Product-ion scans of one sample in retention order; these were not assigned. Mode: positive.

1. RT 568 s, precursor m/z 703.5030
703.503, 100.00%; 184.075, 11.50%;
312.301, 3.86%; 311.297, 3.27%;
313.303, 2.19%; 700.491, 0.97%;
185.078, 0.94%; 701.498, 0.51%

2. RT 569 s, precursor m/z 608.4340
467.414, 100.00%; 468.417, 33.81%;
311.297, 15.26%; 155.145, 15.08%;
239.239, 6.05%; 469.421, 5.91%;
198.187, 5.56%; 313.276, 3.82%;
95.087, 3.71%; 229.181, 3.11%

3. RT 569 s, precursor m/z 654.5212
311.297, 100.00%; 312.300, 22.47%;
133.087, 4.46%; 184.075, 2.86%;
313.304, 2.69%; 89.062, 1.78%;
177.113, 1.43%; 637.489, 1.23%;
654.514, 1.01%

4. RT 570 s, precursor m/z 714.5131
573.493, 100.00%; 574.497, 44.97%;
184.075, 13.05%; 317.250, 9.89%;
575.498, 9.63%; 261.222, 6.67%;
313.276, 6.16%; 304.264, 5.43%;
239.239, 5.18%; 335.261, 4.24%

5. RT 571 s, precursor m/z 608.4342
311.297, 100.00%; 467.414, 50.24%;
312.301, 18.29%; 468.417, 17.22%;
155.144, 6.43%; 133.087, 2.75%;
469.422, 2.74%; 198.187, 2.55%;
239.240, 2.22%; 95.087, 1.76%

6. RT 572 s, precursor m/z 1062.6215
597.493, 100.00%; 598.496, 41.82%;
816.524, 17.98%; 220.039, 13.71%;
817.528, 9.55%; 599.500, 8.69%;
1062.622, 8.18%; 466.136, 8.07%;
152.072, 4.53%; 250.049, 3.83%

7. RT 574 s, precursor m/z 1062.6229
597.494, 100.00%; 598.497, 41.46%;
816.525, 18.42%; 220.039, 14.31%;
817.529, 9.24%; 599.500, 8.62%;
466.137, 7.41%; 1062.623, 7.15%;
250.050, 3.64%; 152.072, 3.62%

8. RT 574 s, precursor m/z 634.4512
493.430, 100.00%; 494.434, 34.33%;
337.313, 33.35%; 183.176, 5.72%;
338.317, 5.67%; 155.146, 5.63%;
495.439, 5.07%; 474.473, 3.59%;
492.482, 3.57%; 237.224, 3.49%

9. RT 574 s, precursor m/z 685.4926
685.494, 100.00%; 184.075, 48.58%;
185.078, 2.67%; 337.314, 2.29%;
339.322, 2.26%; 338.317, 2.23%;
125.002, 1.19%; 133.087, 0.84%;
286.310, 0.76%; 86.098, 0.69%

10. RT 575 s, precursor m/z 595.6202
298.314, 100.00%; 299.317, 23.16%;
337.313, 9.72%; 338.317, 3.79%;
184.076, 2.03%; 300.321, 1.75%;
339.339, 1.02%

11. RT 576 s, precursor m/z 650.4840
184.076, 100.00%; 185.079, 12.08%;
650.483, 11.33%; 125.001, 4.69%;
86.098, 2.64%; 186.081, 1.57%;
496.346, 1.11%

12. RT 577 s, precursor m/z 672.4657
146.984, 100.00%; 184.076, 69.53%;
672.465, 65.38%; 613.391, 54.79%;
467.415, 50.39%; 489.397, 44.97%;
614.396, 18.13%; 468.420, 17.22%;
490.401, 15.72%; 164.995, 8.50%

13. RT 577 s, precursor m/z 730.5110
589.489, 100.00%; 573.494, 87.70%;
590.493, 43.12%; 574.498, 33.40%;
277.218, 31.76%; 184.076, 19.42%;
730.521, 16.72%; 179.145, 15.82%;
467.415, 11.68%; 313.277, 11.27%

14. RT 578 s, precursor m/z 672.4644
184.075, 100.00%; 146.984, 32.74%;
672.465, 19.06%; 467.415, 17.05%;
613.391, 15.88%; 489.397, 14.50%;
468.419, 6.04%; 614.394, 5.76%;
490.401, 4.87%; 185.079, 4.71%

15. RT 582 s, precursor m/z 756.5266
184.075, 100.00%; 599.509, 50.10%;
615.504, 30.30%; 600.513, 18.63%;
616.507, 13.56%; 277.219, 7.27%;
185.079, 6.14%; 179.145, 5.14%;
601.520, 4.59%; 597.492, 3.63%

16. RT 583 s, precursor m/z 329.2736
184.075, 100.00%; 264.270, 33.50%;
236.240, 30.42%; 125.001, 20.74%;
327.350, 7.45%; 237.244, 7.34%;
86.098, 6.63%; 265.275, 5.63%;
185.079, 5.03%; 82.067, 3.16%

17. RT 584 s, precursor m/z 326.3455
184.076, 100.00%; 326.345, 41.82%;
264.269, 32.37%; 236.240, 26.05%;
125.002, 18.38%; 324.331, 10.31%;
282.318, 8.61%; 237.241, 5.42%;
265.282, 4.50%; 88.077, 3.37%

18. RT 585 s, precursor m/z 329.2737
184.075, 100.00%; 236.240, 33.67%;
264.272, 23.23%; 125.001, 20.34%;
86.098, 8.92%; 265.276, 6.05%;
185.078, 5.99%; 237.242, 5.79%;
98.987, 1.80%; 256.264, 1.74%

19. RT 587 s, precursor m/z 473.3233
361.197, 100.00%; 305.134, 50.00%;
362.200, 24.79%; 417.260, 20.15%;
249.070, 18.03%; 306.137, 9.62%;
418.264, 5.97%; 473.324, 3.36%;
363.202, 2.81%; 250.074, 2.69%

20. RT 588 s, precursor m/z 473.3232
361.197, 100.00%; 305.133, 58.30%;
362.200, 26.03%; 249.070, 24.05%;
417.261, 20.17%; 306.138, 11.47%;
418.264, 6.31%; 473.322, 3.61%;
250.074, 3.37%; 236.239, 2.86%

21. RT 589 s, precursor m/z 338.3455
184.075, 100.00%; 236.240, 43.53%;
264.272, 23.43%; 125.002, 19.78%;
254.287, 9.10%; 86.098, 7.90%;
237.242, 7.12%; 185.078, 5.93%;
265.274, 5.67%; 338.347, 3.85%

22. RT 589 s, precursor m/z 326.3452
326.345, 100.00%; 284.298, 13.64%;
184.075, 9.55%; 74.062, 4.98%;
236.240, 3.97%; 264.272, 3.09%;
324.328, 2.70%; 125.000, 2.70%;
285.302, 2.32%; 270.320, 0.81%

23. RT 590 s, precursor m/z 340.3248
184.075, 100.00%; 236.239, 42.24%;
264.271, 24.00%; 125.001, 19.29%;
237.244, 7.80%; 86.099, 5.64%;
265.275, 5.49%; 185.078, 4.93%;
254.287, 4.02%; 338.344, 3.23%

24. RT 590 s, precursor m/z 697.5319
514.464, 100.00%; 184.075, 94.58%;
638.457, 84.67%; 697.530, 51.37%;
597.494, 39.09%; 639.461, 38.87%;
515.469, 34.86%; 146.984, 26.61%;
598.498, 19.03%; 695.470, 12.13%

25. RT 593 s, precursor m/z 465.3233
465.324, 100.00%; 327.257, 62.16%;
278.287, 23.29%; 299.224, 20.09%;
349.238, 20.02%; 271.194, 17.31%;
328.260, 14.18%; 99.082, 13.00%;
127.113, 9.81%; 293.173, 8.74%

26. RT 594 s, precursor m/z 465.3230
465.324, 100.00%; 278.286, 28.17%;
299.224, 27.47%; 271.193, 27.00%;
355.288, 24.54%; 155.145, 11.47%;
127.113, 10.96%; 293.176, 10.47%;
327.256, 9.87%; 377.267, 9.69%

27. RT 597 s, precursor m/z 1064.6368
599.509, 100.00%; 600.511, 42.04%;
818.540, 18.58%; 220.039, 14.22%;
819.544, 9.99%; 601.515, 9.14%;
466.135, 8.09%; 1064.635, 7.52%;
250.049, 4.17%; 152.072, 3.56%

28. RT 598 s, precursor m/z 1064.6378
599.509, 100.00%; 600.512, 42.36%;
818.541, 20.03%; 220.039, 14.32%;
819.544, 10.78%; 466.137, 8.59%;
601.515, 8.34%; 1064.637, 8.08%;
152.072, 4.18%; 250.050, 3.96%

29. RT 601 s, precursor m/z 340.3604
340.360, 100.00%; 88.077, 10.28%;
184.075, 3.33%; 338.344, 2.11%;
236.240, 1.61%; 264.271, 0.93%;
89.081, 0.70%; 270.318, 0.69%;
124.999, 0.52%; 85.103, 0.50%

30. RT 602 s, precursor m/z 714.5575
262.255, 100.00%; 571.477, 26.83%;
263.258, 20.23%; 516.482, 19.59%;
534.492, 14.25%; 280.266, 14.07%;
250.255, 11.15%; 572.480, 10.42%;
517.484, 7.63%; 184.074, 6.63%

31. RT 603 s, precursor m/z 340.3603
340.360, 100.00%; 338.346, 79.35%;
184.075, 69.04%; 236.239, 24.29%;
264.271, 22.23%; 125.002, 11.21%;
88.077, 8.44%; 185.078, 5.44%;
86.098, 5.27%; 237.243, 5.01%

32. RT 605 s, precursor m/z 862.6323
264.270, 100.00%; 520.513, 81.05%;
521.515, 33.69%; 265.274, 20.72%;
282.282, 15.59%; 502.502, 15.16%;
844.620, 13.28%; 845.624, 8.27%;
252.269, 7.85%; 184.075, 7.59%

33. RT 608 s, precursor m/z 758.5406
184.074, 100.00%; 601.522, 59.33%;
617.518, 44.07%; 602.528, 22.47%;
618.520, 20.10%; 621.491, 8.97%;
185.078, 7.23%; 279.232, 6.21%;
495.445, 5.25%; 599.503, 4.87%

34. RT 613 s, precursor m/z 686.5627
250.255, 100.00%; 184.075, 61.38%;
251.258, 18.29%; 506.497, 15.69%;
268.266, 14.62%; 264.271, 14.15%;
238.255, 10.95%; 668.552, 8.37%;
507.501, 7.55%; 488.485, 6.61%

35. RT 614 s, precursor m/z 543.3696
543.370, 100.00%; 243.159, 22.50%;
433.335, 12.55%; 405.304, 9.45%;
397.333, 7.36%; 455.316, 7.15%;
434.334, 6.23%; 383.319, 6.06%;
265.141, 5.31%; 427.289, 5.18%

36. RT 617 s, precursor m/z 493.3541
493.354, 100.00%; 327.255, 76.90%;
349.238, 30.86%; 127.113, 28.52%;
328.259, 22.51%; 482.346, 16.06%;
350.242, 8.46%; 329.260, 4.07%;
483.354, 4.03%; 109.103, 3.59%

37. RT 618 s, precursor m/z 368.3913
368.391, 100.00%; 256.265, 10.93%;
172.172, 5.83%; 200.202, 3.68%;
257.270, 2.04%; 228.235, 1.58%;
144.141, 1.47%; 102.094, 0.89%;
309.279, 0.83%; 284.296, 0.78%

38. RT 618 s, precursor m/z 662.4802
521.460, 100.00%; 184.075, 63.23%;
522.464, 39.87%; 523.466, 6.49%;
183.176, 6.22%; 265.255, 4.57%;
195.090, 3.84%; 185.079, 3.31%;
226.218, 3.15%; 95.087, 2.56%

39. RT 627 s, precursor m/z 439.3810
173.022, 100.00%; 439.381, 11.32%;
191.032, 7.29%; 109.103, 5.25%;
184.075, 4.90%; 100.077, 4.82%;
268.298, 4.82%; 127.113, 4.58%;
436.397, 4.19%; 422.443, 4.07%

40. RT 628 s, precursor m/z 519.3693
519.369, 100.00%; 264.270, 26.98%;
409.333, 23.11%; 299.222, 13.21%;
184.074, 9.63%; 363.176, 7.05%;
410.336, 6.76%; 468.331, 6.54%;
282.282, 6.15%; 325.239, 5.73%

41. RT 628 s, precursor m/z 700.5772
264.270, 100.00%; 184.075, 43.43%;
265.273, 20.79%; 520.513, 16.35%;
282.281, 14.92%; 252.270, 10.05%;
682.566, 8.28%; 521.516, 6.84%;
502.502, 6.32%; 683.570, 4.04%

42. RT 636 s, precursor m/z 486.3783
244.172, 100.00%; 470.348, 53.03%;
228.141, 50.98%; 229.147, 30.05%;
486.376, 22.89%; 471.349, 21.91%;
245.174, 21.69%; 230.155, 20.24%;
336.236, 12.56%; 215.131, 11.05%

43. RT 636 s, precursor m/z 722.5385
184.075, 100.00%; 264.271, 15.66%;
722.541, 12.35%; 185.078, 7.08%;
546.529, 3.58%; 708.585, 1.93%;
262.254, 1.84%; 265.273, 1.84%;
125.001, 1.75%; 252.272, 1.59%

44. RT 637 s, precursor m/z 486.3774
244.172, 100.00%; 228.141, 54.83%;
470.346, 52.93%; 229.146, 42.80%;
471.352, 20.51%; 230.154, 18.32%;
245.172, 16.97%; 469.335, 13.50%;
486.376, 11.10%; 468.331, 10.07%

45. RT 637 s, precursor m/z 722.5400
184.075, 100.00%; 264.272, 13.73%;
722.539, 12.22%; 185.079, 7.56%;
546.527, 2.78%; 585.493, 2.60%;
708.591, 2.10%; 265.274, 1.86%;
387.292, 1.85%; 282.284, 1.82%

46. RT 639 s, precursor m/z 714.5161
573.494, 100.00%; 184.076, 54.00%;
574.497, 42.55%; 575.504, 8.20%;
711.492, 4.92%; 237.223, 4.82%;
263.239, 4.82%; 306.282, 3.98%;
337.281, 3.63%; 185.078, 3.55%

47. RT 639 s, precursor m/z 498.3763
482.348, 100.00%; 498.378, 71.58%;
483.352, 34.30%; 484.354, 8.56%;
267.164, 7.69%; 227.132, 6.48%;
308.204, 5.15%; 240.138, 5.11%;
254.157, 4.09%; 282.184, 3.89%

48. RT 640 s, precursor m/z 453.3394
187.038, 100.00%; 188.042, 14.06%;
453.337, 13.43%; 205.049, 5.44%;
202.126, 1.79%; 189.045, 1.48%

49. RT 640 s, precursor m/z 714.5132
573.494, 100.00%; 574.497, 40.87%;
184.075, 32.03%; 278.287, 18.10%;
575.500, 8.10%; 643.519, 5.54%;
237.224, 5.18%; 711.584, 4.77%;
587.457, 4.55%; 306.283, 4.34%

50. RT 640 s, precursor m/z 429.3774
165.093, 100.00%; 167.072, 35.99%;
191.109, 23.85%; 163.114, 21.77%;
429.378, 20.59%; 205.124, 19.34%;
177.092, 18.32%; 151.078, 16.82%;
166.098, 16.03%; 149.098, 12.98%

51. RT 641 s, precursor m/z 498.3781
482.347, 100.00%; 498.378, 66.89%;
483.352, 37.04%; 267.165, 9.15%;
484.354, 8.64%; 227.133, 6.76%;
308.202, 6.16%; 240.139, 4.27%;
280.175, 4.12%; 254.153, 3.84%

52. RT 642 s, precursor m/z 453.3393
187.038, 100.00%; 453.339, 16.33%;
188.041, 11.68%; 205.051, 6.48%

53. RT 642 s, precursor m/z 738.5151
597.494, 100.00%; 598.499, 41.85%;
313.277, 29.08%; 306.281, 19.15%;
184.076, 11.57%; 599.501, 9.74%;
314.280, 6.33%; 328.266, 6.29%;
307.286, 4.50%; 239.239, 4.09%

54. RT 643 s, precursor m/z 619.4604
619.460, 100.00%; 540.011, 30.08%;
321.244, 14.18%; 299.225, 11.57%;
558.021, 10.34%; 293.211, 10.28%;
531.408, 9.57%; 477.996, 9.07%;
447.314, 8.50%; 327.255, 8.00%

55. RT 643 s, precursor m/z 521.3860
521.387, 100.00%; 355.288, 42.16%;
327.256, 24.89%; 377.271, 17.52%;
127.113, 15.92%; 356.290, 12.38%;
349.240, 8.33%; 328.260, 5.95%;
155.145, 5.80%; 378.273, 4.38%

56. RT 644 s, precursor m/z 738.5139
597.494, 100.00%; 598.497, 46.29%;
313.277, 38.23%; 306.283, 25.24%;
599.503, 11.13%; 184.076, 9.86%;
307.284, 7.32%; 314.278, 5.05%;
328.266, 4.87%; 359.260, 3.71%

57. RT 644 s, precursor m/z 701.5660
184.075, 100.00%; 522.529, 14.70%;
200.239, 11.21%; 185.079, 6.26%;
523.537, 6.11%; 540.540, 5.42%;
200.203, 4.10%; 284.297, 2.75%;
125.001, 2.30%; 541.548, 1.56%

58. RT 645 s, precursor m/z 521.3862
521.386, 100.00%; 355.288, 35.77%;
327.257, 28.54%; 127.113, 19.14%;
155.144, 13.89%; 377.270, 12.55%;
349.237, 10.74%; 328.259, 9.80%;
356.289, 9.18%; 383.320, 6.45%

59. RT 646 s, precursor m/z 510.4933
264.271, 100.00%; 236.240, 82.62%;
265.274, 20.28%; 282.282, 17.22%;
237.243, 16.05%; 254.251, 14.69%;
252.272, 12.21%; 224.240, 9.31%;
492.482, 4.36%; 283.286, 3.67%

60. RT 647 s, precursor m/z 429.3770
165.093, 100.00%; 177.092, 31.32%;
191.109, 19.32%; 205.124, 19.23%;
429.380, 17.76%; 166.097, 16.37%;
163.114, 13.98%; 167.073, 13.95%;
219.142, 11.23%; 149.100, 9.35%

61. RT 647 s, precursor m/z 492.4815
264.271, 100.00%; 236.239, 76.32%;
265.274, 18.20%; 282.282, 15.20%;
237.243, 13.51%; 254.250, 12.54%;
224.240, 10.00%; 482.347, 9.99%;
252.271, 7.89%; 283.287, 3.50%

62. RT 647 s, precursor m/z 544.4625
530.501, 100.00%; 531.499, 14.48%;
284.296, 9.55%; 352.324, 7.51%;
299.226, 5.89%; 107.085, 5.29%;
147.121, 4.93%; 327.255, 4.80%;
528.396, 4.75%

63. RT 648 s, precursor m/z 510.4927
264.271, 100.00%; 236.239, 90.33%;
265.274, 20.92%; 237.242, 17.03%;
254.250, 15.53%; 282.282, 15.49%;
252.271, 11.51%; 224.239, 10.40%;
492.481, 4.41%; 283.285, 3.93%

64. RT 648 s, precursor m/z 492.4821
264.271, 100.00%; 236.240, 88.82%;
265.275, 23.44%; 237.242, 16.16%;
282.281, 15.31%; 254.250, 14.47%;
224.239, 10.89%; 252.271, 10.60%;
482.345, 6.41%; 283.288, 3.25%

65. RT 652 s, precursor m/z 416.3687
151.077, 100.00%; 416.368, 22.16%;
191.108, 19.79%; 150.069, 16.64%;
152.082, 12.08%; 177.094, 8.91%;
123.082, 4.11%; 164.085, 3.95%;
205.123, 3.12%; 163.078, 2.03%

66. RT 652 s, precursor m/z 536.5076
262.255, 100.00%; 263.258, 18.15%;
280.265, 16.66%; 264.270, 14.97%;
250.256, 10.91%; 236.239, 4.13%;
265.274, 4.06%; 518.500, 3.79%;
281.271, 3.58%; 282.280, 3.07%

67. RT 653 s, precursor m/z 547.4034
547.402, 100.00%; 530.498, 21.55%;
437.370, 18.37%; 243.162, 16.17%;
531.503, 9.53%; 409.334, 9.47%;
459.351, 8.26%; 265.142, 8.14%;
438.370, 7.24%; 271.192, 4.34%

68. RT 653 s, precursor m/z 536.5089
262.255, 100.00%; 264.271, 37.01%;
263.258, 20.61%; 236.240, 19.95%;
280.267, 17.29%; 250.254, 11.48%;
265.273, 8.01%; 282.282, 7.29%;
518.498, 4.44%; 237.243, 3.97%

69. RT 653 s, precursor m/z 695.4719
597.494, 100.00%; 598.497, 45.07%;
261.222, 19.47%; 184.076, 13.62%;
337.277, 10.64%; 335.262, 10.61%;
263.238, 9.76%; 599.500, 9.74%;
317.255, 6.97%; 149.134, 6.12%

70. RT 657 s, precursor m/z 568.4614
271.192, 100.00%; 407.317, 34.42%;
127.114, 24.84%; 463.384, 23.86%;
272.199, 11.53%; 568.457, 11.47%;
408.326, 11.32%; 464.386, 10.88%;
435.349, 10.29%; 99.082, 9.16%

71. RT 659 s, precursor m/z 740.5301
599.509, 100.00%; 600.513, 45.90%;
306.282, 10.18%; 601.517, 9.30%;
263.238, 7.26%; 597.497, 5.65%;
337.277, 4.87%; 123.118, 2.76%;
307.284, 2.65%; 109.103, 2.23%

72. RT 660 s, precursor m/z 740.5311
599.510, 100.00%; 600.514, 44.63%;
306.283, 11.76%; 601.517, 9.74%;
263.239, 8.61%; 337.278, 7.07%;
123.117, 5.31%; 95.088, 3.78%;
597.496, 3.35%; 307.286, 2.78%

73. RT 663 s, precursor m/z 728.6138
264.272, 100.00%; 548.545, 26.37%;
265.275, 20.06%; 282.283, 19.63%;
710.604, 12.67%; 252.271, 9.65%;
530.537, 9.07%; 549.555, 8.78%;
711.602, 7.05%; 236.236, 5.91%

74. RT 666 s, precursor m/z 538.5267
520.516, 100.00%; 284.299, 86.87%;
521.519, 49.66%; 266.287, 44.90%;
285.302, 15.58%; 502.505, 15.42%;
302.310, 12.40%; 254.252, 12.01%;
254.287, 9.70%; 267.290, 8.45%

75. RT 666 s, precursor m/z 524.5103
250.256, 100.00%; 264.272, 18.08%;
268.267, 17.26%; 251.259, 14.56%;
238.256, 11.44%; 236.242, 4.92%;
522.609, 4.72%; 269.271, 4.50%;
265.275, 3.97%; 252.267, 3.13%

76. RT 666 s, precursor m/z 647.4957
647.494, 100.00%; 645.480, 17.92%;
293.212, 11.32%; 321.243, 8.61%;
355.289, 7.92%; 327.257, 6.58%;
531.409, 5.81%; 184.076, 5.75%;
447.315, 5.46%; 475.348, 4.61%

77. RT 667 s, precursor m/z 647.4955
647.495, 100.00%; 321.244, 11.32%;
327.258, 10.22%; 293.212, 8.58%;
645.481, 6.61%; 559.442, 5.74%;
355.289, 5.69%; 447.313, 5.54%;
184.076, 4.66%; 531.412, 4.51%

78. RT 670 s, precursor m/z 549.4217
549.420, 100.00%; 355.292, 39.62%;
383.320, 27.44%; 155.147, 24.50%;
377.272, 22.11%; 250.257, 18.19%;
356.291, 14.76%; 127.112, 12.09%;
384.323, 9.03%; 405.306, 8.30%

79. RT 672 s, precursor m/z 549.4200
549.422, 100.00%; 327.259, 16.00%;
411.352, 13.40%; 383.320, 12.51%;
377.273, 10.61%; 355.292, 9.70%;
412.357, 8.00%; 349.238, 7.95%;
155.145, 7.90%; 127.115, 5.95%

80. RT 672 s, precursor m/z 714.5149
573.496, 100.00%; 574.500, 41.48%;
575.508, 10.02%; 313.276, 5.04%;
304.267, 3.46%; 130.162, 2.87%;
109.104, 2.80%; 282.281, 2.66%;
335.263, 2.61%; 239.242, 2.54%

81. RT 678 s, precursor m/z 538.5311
264.274, 100.00%; 265.278, 21.84%;
282.283, 17.57%; 252.275, 13.54%;
283.289, 6.51%; 520.521, 3.73%;
253.279, 2.53%

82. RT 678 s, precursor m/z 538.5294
264.272, 100.00%; 282.284, 25.15%;
265.276, 20.30%; 252.274, 15.48%;
283.286, 5.23%; 253.280, 4.80%;
520.524, 2.96%; 256.272, 2.84%;
502.514, 2.35%; 521.533, 1.67%

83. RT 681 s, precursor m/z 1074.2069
1074.208, 100.00%; 309.285, 86.67%;
310.287, 23.14%; 133.087, 7.92%;
1071.730, 6.05%; 1071.211, 5.85%;
177.114, 5.68%; 1072.234, 5.21%;
701.489, 3.49%; 613.348, 3.01%

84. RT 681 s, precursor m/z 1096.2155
309.283, 100.00%; 1096.220, 92.48%;
310.288, 27.51%; 133.089, 9.06%;
1093.740, 8.28%; 1094.246, 6.80%;
1093.237, 5.78%; 569.328, 5.47%;
525.300, 5.11%; 311.288, 3.67%

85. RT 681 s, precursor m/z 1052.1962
1052.194, 100.00%; 309.284, 82.86%;
310.288, 22.25%; 133.089, 8.41%;
1049.207, 7.40%; 1049.709, 5.14%;
1050.222, 4.52%; 283.272, 4.23%;
89.062, 3.67%; 569.318, 3.29%

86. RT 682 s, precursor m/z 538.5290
264.273, 100.00%; 265.277, 21.34%;
282.284, 17.71%; 252.272, 11.41%;
520.517, 3.72%; 236.241, 3.70%;
283.289, 3.40%; 253.277, 2.02%;
521.523, 1.81%; 502.506, 1.36%

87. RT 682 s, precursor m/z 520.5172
264.274, 100.00%; 282.286, 20.47%;
265.278, 15.81%; 252.275, 8.36%;
283.289, 3.34%; 236.243, 2.60%;
253.276, 1.55%; 266.285, 1.23%

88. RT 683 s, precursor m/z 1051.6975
1051.693, 100.00%; 309.285, 97.93%;
310.289, 20.59%; 1049.717, 11.25%;
133.089, 9.07%; 1049.224, 6.35%;
613.342, 4.46%; 265.253, 4.34%;
177.114, 4.04%; 89.063, 3.65%

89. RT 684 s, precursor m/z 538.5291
264.273, 100.00%; 265.277, 19.80%;
282.284, 16.56%; 252.273, 10.35%;
236.243, 4.14%; 283.286, 3.85%;
520.517, 3.27%; 253.277, 2.75%;
256.267, 1.54%; 266.278, 1.48%

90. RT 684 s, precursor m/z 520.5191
264.274, 100.00%; 265.274, 19.53%;
282.284, 16.58%; 252.272, 9.47%;
236.241, 4.60%; 253.274, 2.98%;
256.266, 2.47%; 237.248, 2.35%;
82.068, 2.18%; 283.289, 1.97%

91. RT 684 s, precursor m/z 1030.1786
309.285, 100.00%; 1030.181, 84.57%;
310.286, 15.71%; 133.088, 8.39%;
1027.702, 7.14%; 569.325, 6.11%;
309.246, 6.06%; 525.302, 5.18%;
613.349, 4.71%; 613.446, 4.10%

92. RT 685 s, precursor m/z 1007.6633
1007.666, 100.00%; 309.283, 79.49%;
310.287, 18.13%; 1005.199, 5.73%;
89.062, 5.63%; 1005.705, 5.40%;
177.118, 4.80%; 311.291, 4.06%;
133.090, 3.71%; 613.352, 3.58%

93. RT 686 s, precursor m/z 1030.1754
1030.181, 100.00%; 309.284, 76.90%;
310.287, 18.09%; 1027.704, 7.93%;
265.255, 7.18%; 133.089, 4.60%;
569.328, 4.50%; 613.440, 3.96%;
525.296, 3.79%; 437.246, 3.75%

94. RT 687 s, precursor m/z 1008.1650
1008.163, 100.00%; 309.282, 58.25%;
310.285, 17.65%; 1005.680, 11.17%;
525.296, 6.71%; 133.085, 4.73%;
1005.179, 4.66%; 569.327, 4.50%;
283.266, 3.92%; 481.262, 3.42%

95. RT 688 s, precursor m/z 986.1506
986.154, 100.00%; 309.283, 70.74%;
310.286, 17.38%; 983.672, 4.66%;
133.088, 3.96%; 525.300, 3.77%;
481.270, 3.73%; 569.322, 3.33%;
613.435, 3.20%; 983.173, 3.08%

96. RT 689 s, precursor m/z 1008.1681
1008.166, 100.00%; 309.282, 62.65%;
310.286, 14.32%; 283.268, 5.19%;
1005.688, 5.04%; 133.087, 4.80%;
569.315, 4.17%; 1006.192, 3.60%;
1005.180, 3.59%; 525.300, 3.05%

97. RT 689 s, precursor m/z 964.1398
964.138, 100.00%; 309.283, 59.96%;
310.285, 9.55%; 961.666, 5.50%;
133.086, 3.46%; 265.257, 3.30%;
961.164, 2.81%; 962.182, 2.38%;
525.295, 2.06%; 613.431, 1.97%

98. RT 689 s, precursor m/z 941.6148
941.622, 100.00%; 309.283, 69.24%;
310.288, 15.21%; 939.652, 4.14%;
937.699, 3.75%; 265.258, 3.11%;
939.152, 2.71%; 481.272, 2.60%;
657.469, 2.06%; 525.379, 2.01%

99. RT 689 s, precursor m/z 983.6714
309.284, 100.00%; 310.287, 20.08%;
133.088, 7.28%; 983.672, 6.93%;
481.271, 4.92%; 525.295, 4.64%;
177.115, 4.37%; 569.322, 4.29%;
613.346, 3.61%; 89.062, 3.56%

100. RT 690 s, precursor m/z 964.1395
964.137, 100.00%; 309.284, 74.28%;
310.287, 18.70%; 133.087, 4.26%;
961.663, 2.78%; 961.158, 2.71%;
525.299, 2.65%; 437.241, 2.40%;
311.289, 2.27%; 481.270, 2.25%

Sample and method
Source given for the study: food metagenome
Instrument: maXis
Food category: food_source_plant
Material: Infant_formula_NFS
Setting: liquid
Method: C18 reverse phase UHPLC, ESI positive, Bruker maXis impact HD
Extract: ethanol-water (9:1)
Study: GFOP - Food - Beverage - Data set 1
Accession: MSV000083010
